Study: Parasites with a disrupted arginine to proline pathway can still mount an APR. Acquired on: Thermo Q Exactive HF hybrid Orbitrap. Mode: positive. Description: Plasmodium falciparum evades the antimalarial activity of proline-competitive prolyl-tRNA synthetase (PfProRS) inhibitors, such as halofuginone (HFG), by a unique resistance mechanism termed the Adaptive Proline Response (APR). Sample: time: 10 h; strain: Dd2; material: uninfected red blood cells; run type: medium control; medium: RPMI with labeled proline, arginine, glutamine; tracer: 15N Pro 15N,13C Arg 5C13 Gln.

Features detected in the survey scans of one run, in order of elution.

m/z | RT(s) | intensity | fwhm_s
410.847 | 466 | 2.7e6 | 2
348.826 | 466 | 1.3e6 | 2
198.876 | 466 | 9.4e5 | 3
432.787 | 466 | 8.1e5 | 3
218.860 | 466 | 4.7e5 | 3
302.820 | 466 | 4.3e5 | 2
500.775 | 466 | 4.2e5 | 2
342.860 | 467 | 3.5e6 | 9
494.809 | 467 | 2.1e6 | 3
646.757 | 467 | 4.9e5 | 2
280.839 | 467 | 1.8e6 | 4
234.833 | 467 | 6.2e5 | 4
516.749 | 467 | 4.4e5 | 3
252.045 | 467 | 2.2e6 | 7
364.800 | 467 | 1.6e6 | 5
578.770 | 467 | 1.1e6 | 4
448.761 | 467 | 9.1e5 | 4
662.731 | 467 | 7.7e5 | 3
176.894 | 467 | 6.6e5 | 7
746.692 | 467 | 6.0e5 | 2
366.798 | 467 | 4.6e5 | 5
510.783 | 467 | 3.7e6 | 7
214.850 | 467 | 2.2e6 | 4
296.812 | 467 | 1.6e6 | 4
596.742 | 467 | 8.4e5 | 4
344.858 | 467 | 8.0e5 | 7
126.921 | 467 | 6.1e5 | 6
298.811 | 467 | 4.8e5 | 4
196.878 | 468 | 3.7e6 | 7
380.774 | 468 | 1.3e6 | 4
546.727 | 468 | 4.3e5 | 4
223.972 | 468 | 3.3e6 | 1
374.808 | 468 | 2.9e6 | 4
610.717 | 468 | 2.0e6 | 4
594.744 | 468 | 1.6e6 | 5
245.954 | 468 | 1.5e6 | 1
694.679 | 468 | 1.3e6 | 4
207.998 | 468 | 1.2e6 | 1
678.704 | 468 | 1.1e6 | 5
130.050 | 468 | 1.1e6 | 1
762.666 | 468 | 7.2e5 | 5
278.869 | 468 | 5.7e5 | 7
210.882 | 468 | 5.6e5 | 4
464.735 | 468 | 5.1e5 | 4
532.723 | 468 | 5.0e5 | 3
382.772 | 468 | 4.7e5 | 3
250.807 | 468 | 4.4e5 | 4
294.843 | 468 | 1.3e6 | 5
626.691 | 468 | 9.6e5 | 3
778.640 | 468 | 6.1e5 | 4
710.653 | 468 | 5.6e5 | 3
462.765 | 468 | 4.5e5 | 3
548.697 | 468 | 4.1e5 | 3
174.896 | 470 | 3.5e6 | 1
195.977 | 470 | 1.8e6 | 4
347.887 | 470 | 1.5e6 | 3
429.850 | 470 | 1.2e6 | 3
597.773 | 470 | 6.6e5 | 3
228.989 | 470 | 5.3e5 | 3
431.848 | 470 | 4.8e5 | 3
599.771 | 470 | 4.3e5 | 3
413.876 | 470 | 1.9e6 | 3
225.970 | 470 | 1.8e6 | 3
214.850 | 470 | 1.4e6 | 2
581.799 | 470 | 9.9e5 | 3
513.812 | 470 | 9.3e5 | 3
665.760 | 470 | 4.8e5 | 3
229.980 | 470 | 1.6e6 | 4
84.044 | 470 | 1.4e6 | 4
497.838 | 470 | 1.4e6 | 3
481.864 | 470 | 1.1e6 | 4
397.902 | 470 | 1.0e6 | 4
247.952 | 470 | 1.0e6 | 4
646.287 | 470 | 9.3e5 | 4
546.353 | 470 | 9.2e5 | 3
565.825 | 470 | 7.1e5 | 4
180.003 | 470 | 5.6e5 | 4
112.896 | 470 | 5.5e5 | 6
313.941 | 471 | 2.3e6 | 4
120.066 | 471 | 8.7e5 | 4
130.050 | 471 | 3.4e6 | 3
102.055 | 471 | 1.0e6 | 4
192.024 | 471 | 9.0e5 | 5
153.077 | 471 | 8.0e5 | 4
649.786 | 471 | 4.2e5 | 4
381.886 | 471 | 4.0e5 | 3
209.996 | 471 | 4.8e5 | 3
465.890 | 471 | 4.7e5 | 4
297.967 | 471 | 4.1e5 | 5
181.962 | 472 | 2.3e6 | 1
214.850 | 472 | 9.2e5 | 4
198.185 | 472 | 2.5e6 | 2
100.076 | 472 | 2.1e6 | 6
560.310 | 472 | 1.5e6 | 4
522.355 | 472 | 1.3e6 | 4
150.112 | 472 | 8.8e5 | 1
102.128 | 472 | 6.3e5 | 7
158.027 | 473 | 1.5e6 | 7
188.068 | 473 | 6.9e5 | 2
141.000 | 473 | 5.1e5 | 9
